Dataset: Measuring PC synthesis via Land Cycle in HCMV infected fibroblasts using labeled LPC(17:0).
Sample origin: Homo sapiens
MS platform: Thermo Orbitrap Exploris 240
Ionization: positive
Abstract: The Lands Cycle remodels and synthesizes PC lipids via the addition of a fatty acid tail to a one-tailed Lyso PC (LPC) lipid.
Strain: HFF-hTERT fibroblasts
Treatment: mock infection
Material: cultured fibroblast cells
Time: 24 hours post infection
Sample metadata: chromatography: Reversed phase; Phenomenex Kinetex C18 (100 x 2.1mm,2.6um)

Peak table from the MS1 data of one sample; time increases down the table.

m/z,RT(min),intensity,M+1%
867.4953,6.39,5.8e4,-
625.5188,6.40,2.1e5,45
840.5585,6.40,1.7e5,30
433.3312,6.40,1.1e5,38
823.5319,6.40,8.2e4,50
902.5739,6.42,5.2e5,50
907.5293,6.42,3.5e5,61
885.5476,6.42,1.9e5,40
929.5112,6.42,1.6e5,56
455.3134,6.42,5.8e4,-
362.3393,6.42,5.5e4,-
578.4990,6.43,1.1e5,49
749.5513,6.43,5.0e4,-
339.2893,6.44,4.6e5,25
421.3652,6.44,1.2e5,25
757.5372,6.44,9.7e4,-
494.4048,6.44,8.4e4,-
399.3833,6.44,7.6e4,-
887.4983,6.44,7.4e4,50
759.5140,6.44,7.2e4,-
273.0910,6.44,6.9e4,-
514.3949,6.44,4.7e4,-
792.5742,6.46,5.0e5,50
775.5476,6.46,3.3e5,39
819.5115,6.46,3.1e5,42
437.3602,6.46,6.1e4,-
702.5063,6.47,2.3e5,46
690.5067,6.47,2.3e5,42
608.4649,6.47,6.8e4,-
388.3550,6.47,5.1e4,-
1026.6921,6.48,3.0e5,58
914.5738,6.48,2.5e5,65
1048.6744,6.48,2.3e5,57
738.5641,6.48,6.0e4,-
723.5406,6.50,3.9e5,39
919.5306,6.50,1.7e5,56
637.5188,6.50,9.7e4,-
801.5519,6.50,9.5e4,67
750.5641,6.50,8.8e4,45
562.5191,6.50,7.0e4,-
791.5275,6.50,6.0e4,73
695.5378,6.50,5.8e4,48
700.4886,6.50,5.2e4,-
589.5190,6.51,1.4e5,39
900.5608,6.51,1.4e5,59
683.5375,6.51,1.2e5,47
985.4990,6.51,1.1e5,-
974.6681,6.51,1.1e5,55
618.5502,6.51,1.0e5,-
240.2686,6.51,9.0e4,-
952.5932,6.51,7.6e4,-
849.5472,6.51,7.6e4,49
979.4818,6.51,5.7e4,-
893.5111,6.51,5.5e4,-
225.1961,6.51,4.6e4,-
662.4989,6.51,4.6e4,-
924.2683,6.53,1.8e5,81
866.5739,6.53,1.6e5,56
640.5872,6.53,1.0e5,44
634.4805,6.53,6.6e4,42
788.5793,6.53,5.2e4,-
1060.6741,6.54,4.2e5,42
463.3781,6.54,2.1e5,26
807.5114,6.54,1.5e5,72
871.5291,6.54,1.4e5,70
520.4208,6.54,1.4e5,20
327.2893,6.54,1.3e5,-
445.3677,6.54,1.1e5,-
536.5035,6.54,8.2e4,-
527.3197,6.54,4.8e4,-
785.5293,6.55,4.3e5,55
677.5589,6.55,3.6e5,40
780.5742,6.55,2.7e5,48
763.5474,6.55,2.0e5,47
528.4037,6.55,1.1e5,-
604.5145,6.55,8.6e4,-
503.3561,6.55,5.7e4,-
745.5372,6.55,5.5e4,-
854.5740,6.57,5.5e5,44
878.5741,6.57,3.5e5,51
883.5297,6.57,2.6e5,58
601.5187,6.57,2.4e5,43
823.5451,6.57,2.1e5,45
881.5113,6.57,2.0e5,51
818.5898,6.57,1.5e5,56
905.5108,6.57,1.1e5,72
401.2793,6.57,8.0e4,-
738.6239,6.57,7.6e4,-
845.5279,6.57,7.0e4,-
365.3050,6.57,5.6e4,-
719.5692,6.58,5.6e5,47
837.5472,6.58,3.1e5,47
469.3652,6.58,1.8e5,39
548.5037,6.58,1.7e5,30
741.5512,6.58,1.2e5,-
861.5491,6.58,1.1e5,69
802.5949,6.58,9.5e4,-
801.5632,6.58,7.2e4,-
602.4474,6.58,5.1e4,-
760.5124,6.58,5.1e4,-
